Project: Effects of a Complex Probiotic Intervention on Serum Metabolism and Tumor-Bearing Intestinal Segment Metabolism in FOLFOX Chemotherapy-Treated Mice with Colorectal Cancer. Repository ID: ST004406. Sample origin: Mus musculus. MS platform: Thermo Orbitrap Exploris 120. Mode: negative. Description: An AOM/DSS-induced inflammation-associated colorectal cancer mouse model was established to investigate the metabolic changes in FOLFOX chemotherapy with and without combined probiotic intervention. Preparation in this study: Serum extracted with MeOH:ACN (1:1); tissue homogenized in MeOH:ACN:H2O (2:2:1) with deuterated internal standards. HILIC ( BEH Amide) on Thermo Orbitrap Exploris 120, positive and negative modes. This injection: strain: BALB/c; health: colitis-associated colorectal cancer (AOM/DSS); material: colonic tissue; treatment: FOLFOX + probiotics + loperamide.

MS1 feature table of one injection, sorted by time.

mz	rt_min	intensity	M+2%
289.054	2.00	1.8e5	-
658.085	2.00	1.6e5	-
368.045	2.00	1.5e5	-
480.113	2.00	1.4e5	-
194.056	2.00	1.3e5	-
389.034	2.00	1.3e5	-
84.009	2.00	1.2e5	-
480.037	2.00	1.1e5	-
171.027	2.01	1.3e6	-
368.023	2.01	1.1e6	-
247.012	2.01	5.6e5	-
187.001	2.01	4.9e5	-
341.004	2.01	1.9e5	-
215.048	2.01	1.6e5	-
227.999	2.01	1.5e5	-
439.094	2.01	1.5e5	-
721.079	2.01	1.2e5	-
164.056	2.01	1.2e5	-
228.009	2.01	1.2e5	-
235.973	2.01	1.2e5	-
424.245	2.02	3.8e5	-
171.014	2.02	3.0e5	-
642.112	2.02	1.4e5	-
148.040	2.02	1.2e5	-
365.049	2.03	5.1e5	-
106.041	2.03	4.6e5	-
437.027	2.03	2.3e5	-
256.019	2.03	2.3e5	-
196.047	2.03	2.1e5	-
249.987	2.03	1.8e5	-
83.025	2.03	1.8e5	-
418.108	2.03	1.6e5	-
388.086	2.03	1.3e5	-
97.004	2.03	1.2e5	-
468.975	2.03	1.2e5	-
111.020	2.05	8.7e5	-
349.075	2.05	7.5e5	-
467.299	2.05	7.4e5	-
109.040	2.05	5.0e5	-
134.894	2.05	4.8e5	-
453.001	2.05	3.0e5	-
95.025	2.05	2.0e5	-
239.986	2.05	2.0e5	-
434.053	2.05	1.6e5	-
136.891	2.05	1.6e5	-
447.052	2.05	1.6e5	-
279.134	2.05	1.4e5	-
99.021	2.05	1.4e5	-
330.202	2.05	1.3e5	-
347.035	2.05	1.2e5	-
231.035	2.06	3.0e5	-
180.027	2.06	2.1e5	-
115.003	2.06	1.8e5	-
234.009	2.06	1.4e5	-
237.007	2.06	1.3e5	-
254.032	2.06	1.3e5	-
217.002	2.07	1.3e6	-
201.025	2.07	1.3e6	-
450.026	2.07	2.2e5	-
160.061	2.07	1.6e5	-
159.029	2.07	1.6e5	-
203.022	2.07	1.5e5	-
131.071	2.07	1.5e5	-
100.028	2.07	1.3e5	-
257.042	2.07	1.2e5	-
246.991	2.08	1.1e6	-
200.060	2.08	4.3e5	-
104.043	2.08	3.8e5	-
287.056	2.08	3.6e5	-
296.072	2.09	1.2e6	-
249.078	2.09	7.0e5	-
284.061	2.09	5.6e5	-
119.946	2.09	3.3e5	-
286.176	2.09	2.2e5	-
248.081	2.09	2.0e5	-
387.031	2.09	1.2e5	-
121.944	2.09	1.1e5	-
225.926	2.10	3.4e5	-
188.035	2.10	2.2e5	-
197.066	2.10	1.8e5	-
269.053	2.10	1.4e5	-
233.077	2.10	1.3e5	-
214.056	2.10	1.2e5	-
407.279	2.11	9.0e5	-
291.043	2.11	6.5e5	-
354.038	2.11	3.0e5	-
287.185	2.11	1.6e5	-
496.303	2.12	4.3e5	-
265.118	2.12	3.4e5	-
247.042	2.12	2.8e5	-
204.012	2.12	2.3e5	-
213.066	2.12	2.2e5	-
184.047	2.12	1.5e5	-
235.039	2.12	1.3e5	-
335.059	2.14	1.2e5	-
191.082	2.15	1.9e5	-
183.001	2.15	1.8e5	-
255.159	2.15	1.2e5	-
188.971	2.16	2.0e5	-
352.077	2.16	1.1e5	-
201.124	2.17	6.5e5	-
200.061	2.17	3.0e5	-
214.007	2.17	2.5e5	-
172.993	2.17	1.5e5	-
165.076	2.17	1.4e5	-
205.961	2.17	1.1e5	-
86.024	2.18	6.6e5	-
269.066	2.18	5.6e5	-
202.987	2.18	5.1e5	-
231.134	2.18	3.1e5	-
285.170	2.18	2.8e5	-
235.108	2.18	1.3e5	-
251.103	2.19	1.1e6	-
305.073	2.19	9.3e5	-
127.001	2.19	7.7e5	-
288.083	2.19	6.9e5	-
306.057	2.19	4.8e5	-
187.009	2.19	3.9e5	-
328.039	2.19	3.7e5	-
157.025	2.19	3.4e5	-
255.046	2.19	2.8e5	-
306.070	2.19	2.7e5	-
142.975	2.19	2.4e5	-
336.080	2.19	2.0e5	-
548.158	2.19	1.8e5	-
98.021	2.19	1.8e5	-
510.157	2.19	1.7e5	-
322.044	2.19	1.6e5	-
303.093	2.19	1.5e5	-
341.109	2.19	1.5e5	-
573.153	2.19	1.4e5	-
332.109	2.19	1.3e5	-
153.030	2.19	1.3e5	-
305.056	2.19	1.2e5	-
280.051	2.19	1.1e5	-
302.098	2.21	8.5e5	-
278.054	2.21	3.4e5	-
422.057	2.21	2.4e5	-
324.080	2.21	1.9e5	-
545.183	2.21	1.6e5	-
340.054	2.21	1.3e5	-
406.083	2.21	1.2e5	-
240.035	2.23	2.9e5	-
290.059	2.23	2.9e5	-
162.939	2.24	7.0e5	-
126.019	2.24	6.0e5	-
229.007	2.24	4.2e5	-
273.065	2.24	2.0e5	-
336.061	2.24	1.8e5	-
230.996	2.25	3.8e5	-
101.980	2.25	1.8e5	-
172.097	2.27	1.1e5	-
143.991	2.29	5.3e5	-
190.071	2.29	2.7e5	-
394.160	2.29	1.5e5	-
206.974	2.30	3.1e5	-
249.090	2.30	2.1e5	-
159.965	2.30	1.7e5	-
278.087	2.31	7.0e5	-
314.064	2.31	5.4e5	32
222.951	2.31	4.1e5	-
260.077	2.31	2.2e5	-
568.266	2.32	3.0e5	-
98.021	2.32	1.7e5	-
220.082	2.33	6.2e5	-
251.103	2.33	4.2e5	-
280.103	2.33	3.1e5	-
544.266	2.33	2.9e5	-
227.139	2.33	1.8e5	-
319.113	2.33	1.7e5	-
100.040	2.33	1.4e5	-
119.034	2.34	6.3e5	-
215.027	2.34	3.6e5	-
351.139	2.34	3.3e5	-
242.051	2.34	2.7e5	-
231.134	2.34	2.7e5	-
212.053	2.34	2.2e5	-
288.039	2.34	1.9e5	-
272.062	2.34	1.8e5	-
101.060	2.34	1.8e5	-
98.020	2.34	1.7e5	-
231.002	2.34	1.2e5	-
578.344	2.36	3.3e5	-
704.264	2.36	1.7e5	-
621.302	2.37	9.6e5	16
222.097	2.37	8.8e5	-
236.078	2.37	6.2e5	-
206.045	2.37	4.2e5	-
258.074	2.37	2.4e5	-
117.055	2.37	1.9e5	-
520.266	2.37	1.8e5	-
299.073	2.37	1.8e5	-
495.271	2.37	1.7e5	-
192.051	2.37	1.3e5	-
597.303	2.38	6.6e5	-
550.313	2.39	4.1e5	-
188.082	2.39	3.0e5	-
595.287	2.40	6.0e5	-
251.014	2.40	4.0e5	-
229.032	2.40	3.4e5	-
